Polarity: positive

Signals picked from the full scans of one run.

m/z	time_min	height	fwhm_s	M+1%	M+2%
196.168	0.13	8.4e4	18	-	-
203.221	0.27	3.6e5	2	10	-
265.143	0.27	5.3e4	2	10	40
129.135	0.28	9.3e4	3	7	-
112.109	0.28	5.9e4	3	6	-
215.221	0.30	6.9e4	2	10	-
257.975	0.30	3.8e4	2	-	-
110.006	0.31	4.6e5	2	-	-
128.017	0.31	3.1e5	2	-	-
241.999	0.31	2.9e5	2	-	-
223.987	0.31	2.1e5	2	-	-
123.037	0.31	9.8e4	2	14	12
260.007	0.31	8.6e4	2	28	29
112.005	0.31	5.5e4	2	-	-
225.988	0.31	5.4e4	2	-	-
111.007	0.31	5.4e4	2	-	-
239.962	0.31	4.5e4	2	25	-
82.012	0.31	4.3e4	2	-	-
198.938	0.31	4.2e4	2	-	-
151.033	0.31	4.2e4	2	17	17
243.995	0.31	6.4e4	2	19	-
130.085	0.32	2.7e5	1	6	-
147.111	0.32	6.7e4	1	-	-
84.078	0.32	3.9e4	1	-	-
404.991	0.32	5.2e4	1	-	-
207.048	0.33	2.1e5	1	-	-
191.075	0.33	1.5e5	1	6	-
343.024	0.33	1.3e5	1	7	-
358.999	0.33	1.1e5	2	-	-
562.960	0.33	4.9e4	1	-	-
320.866	0.33	4.4e4	1	-	-
304.893	0.33	4.2e4	1	-	-
327.052	0.33	4.1e4	1	-	-
258.896	0.33	1.9e5	1	-	-
274.870	0.33	1.6e5	2	-	-
122.922	0.33	1.5e5	1	-	-
478.836	0.33	1.3e5	1	-	-
462.861	0.33	1.1e5	1	-	-
242.923	0.33	1.0e5	1	-	-
394.873	0.33	8.8e4	1	-	-
410.847	0.33	8.5e4	1	-	-
190.911	0.33	7.8e4	1	-	-
206.883	0.33	7.2e4	1	-	-
494.808	0.33	6.9e4	1	-	-
216.011	0.33	6.6e4	2	-	-
219.080	0.33	5.4e4	2	-	-
546.823	0.33	5.2e4	1	-	-
446.885	0.33	4.2e4	1	-	-
614.811	0.33	4.1e4	1	-	-
578.935	0.33	4.0e4	1	-	-
235.053	0.34	1.6e5	2	-	-
251.029	0.34	1.2e5	1	-	-
231.985	0.34	3.8e4	1	-	-
296.065	0.35	1.1e6	1	6	5
280.092	0.35	2.6e5	2	-	-
222.025	0.35	1.3e5	2	-	-
175.116	0.35	9.0e5	2	6	-
203.049	0.35	3.0e5	2	5	-
206.052	0.35	1.1e5	1	-	-
259.110	0.35	7.9e4	2	-	-
156.073	0.35	4.9e4	1	-	-
110.069	0.35	3.8e4	1	-	-
184.072	0.36	1.7e6	1	4	-
104.105	0.36	1.1e6	2	4	-
130.048	0.36	2.3e5	2	4	-
258.271	0.36	8.9e4	1	-	-
291.128	0.36	4.9e4	1	-	-
283.017	0.36	4.1e4	2	-	-
162.110	0.36	1.1e6	2	5	-
219.044	0.36	9.6e4	2	-	-
148.057	0.36	5.6e4	2	6	-
381.078	0.36	5.3e4	3	-	-
159.073	0.36	5.3e4	1	-	-
118.084	0.37	6.7e5	2	4	-
98.983	0.37	2.3e5	2	-	-
365.104	0.37	8.6e4	2	10	-
112.997	0.37	6.9e4	2	-	-
132.076	0.38	2.3e6	2	4	-
287.242	0.38	1.8e5	2	14	-
90.053	0.38	1.4e5	2	2	-
203.147	0.38	1.2e5	2	-	-
449.076	0.38	8.7e4	2	13	9
465.049	0.38	8.2e4	2	12	13
146.115	0.38	7.2e4	1	-	-
332.093	0.38	5.1e4	3	-	-
274.090	0.38	4.0e4	3	-	-
427.095	0.38	3.1e5	2	12	8
116.068	0.38	7.5e4	2	5	-
134.115	0.38	5.2e4	2	7	-
144.099	0.39	2.4e5	1	-	-
156.135	0.39	5.9e4	1	9	-
160.131	0.40	1.3e5	1	7	-
192.157	0.40	4.7e4	2	9	-
204.123	0.41	7.7e5	2	7	-
203.049	0.42	4.6e4	4	-	-
177.955	0.44	1.1e5	9	-	-
125.983	0.50	9.1e4	6	-	-
214.916	0.52	1.2e6	1	-	-
84.958	0.52	1.1e6	1	-	-
298.042	0.52	1.3e5	2	-	-
279.092	0.52	7.8e4	2	17	-
112.051	0.54	4.1e4	2	-	-
203.139	0.55	4.7e4	2	-	-
219.020	0.55	1.7e5	2	-	-
110.012	0.55	3.9e4	2	-	-
201.007	0.55	3.8e4	2	-	-
169.037	0.56	2.1e5	2	-	-
174.992	0.56	1.7e5	3	4	-
204.126	0.56	6.6e5	2	8	-
123.057	0.57	8.6e5	2	5	-
133.033	0.58	2.0e5	2	-	-
150.059	0.58	7.7e4	2	6	-
137.049	0.60	3.1e6	3	6	-
159.027	0.60	1.9e5	3	5	-
220.999	0.60	1.2e5	3	8	-
119.036	0.60	5.9e4	3	-	-
137.320	0.60	5.4e4	2	-	-
153.041	0.68	5.9e5	3	4	-
348.069	0.69	9.8e4	4	10	2
236.992	0.69	3.9e4	3	10	-
248.149	0.71	3.9e4	6	11	-
125.987	0.75	1.2e5	26	-	-
202.181	0.76	4.4e5	5	10	-
261.057	0.83	3.9e4	6	9	-
152.057	0.84	5.9e4	8	-	-
113.034	0.84	3.9e4	6	-	-
329.031	0.85	1.0e5	6	-	-
267.059	0.85	2.5e5	4	7	1
91.055	0.86	5.5e4	4	7	-
136.076	0.87	5.5e5	4	6	-
165.057	0.87	3.8e5	4	7	-
182.084	0.87	3.1e5	4	8	1
123.044	0.87	2.0e5	4	6	1
119.051	0.87	1.9e5	4	7	-
147.045	0.87	1.4e5	4	8	1
95.049	0.87	5.7e4	4	6	-
266.033	0.87	4.5e4	4	-	-
189.007	0.92	5.7e4	4	7	-
196.171	0.94	7.4e4	32	-	-
248.149	0.95	7.4e4	7	-	-
132.102	1.00	8.9e4	4	7	-
216.056	1.00	8.1e4	3	7	-
86.098	1.01	5.1e4	2	6	-
214.916	1.02	1.2e6	1	-	-
84.958	1.02	1.2e6	1	-	-
186.921	1.02	2.7e5	2	-	-
344.875	1.02	2.3e5	2	-	-
298.041	1.02	1.3e5	1	-	-
232.926	1.02	1.2e5	2	-	-
279.092	1.02	7.7e4	1	12	-
316.051	1.02	4.9e4	2	-	-
241.978	1.02	4.5e4	1	-	-
88.951	1.02	3.8e4	2	-	-
307.084	1.05	1.9e5	4	22	-
326.056	1.05	5.8e4	4	27	-
136.062	1.25	5.1e4	5	7	-
268.103	1.26	1.4e5	4	10	1
152.056	1.47	1.2e5	6	6	-
137.047	1.48	1.7e6	6	4	-
559.154	1.48	8.6e5	5	17	3
291.070	1.48	6.2e5	8	8	-
353.041	1.48	8.1e4	6	-	-
220.999	1.48	5.4e4	6	-	-
307.045	1.49	1.3e5	10	10	6
214.917	1.52	1.2e6	1	-	-
84.958	1.52	1.1e6	1	1	-
344.875	1.52	2.2e5	2	-	-
298.042	1.52	1.2e5	2	11	-
232.927	1.52	1.2e5	2	-	-
279.092	1.52	7.4e4	2	-	-
241.977	1.52	4.4e4	2	-	-
316.052	1.52	4.3e4	1	-	-
214.090	1.63	7.6e4	89	-	-
173.078	1.67	8.3e4	5	6	-
143.998	1.73	1.5e5	51	-	-
125.987	1.85	1.6e5	22	4	-
351.166	1.86	3.9e4	2	32	-
120.083	1.90	3.2e6	3	12	-
166.086	1.90	6.7e5	3	7	1
369.114	1.90	6.1e4	2	18	-
149.061	1.90	4.7e4	3	10	-
103.055	1.91	8.8e5	3	6	-
95.049	1.91	9.5e4	3	5	-
118.066	1.91	9.0e4	3	-	-
120.336	1.91	8.2e4	2	-	-
250.038	1.91	7.6e4	3	-	-
102.046	1.91	4.2e4	3	-	-
91.054	1.91	3.8e4	3	7	-
320.096	1.93	2.6e5	2	10	-
214.917	2.02	1.2e6	1	4	-
84.958	2.02	1.1e6	1	-	-
186.921	2.02	2.5e5	1	-	-
344.875	2.02	2.2e5	1	-	-
232.927	2.02	1.2e5	3	-	-
298.041	2.02	9.0e4	1	14	-
279.093	2.02	7.0e4	1	-	-
315.679	2.03	4.1e4	2	38	-
427.226	2.04	2.0e5	2	38	-
358.693	2.07	4.4e4	2	41	-
427.141	2.09	1.4e5	2	17	5
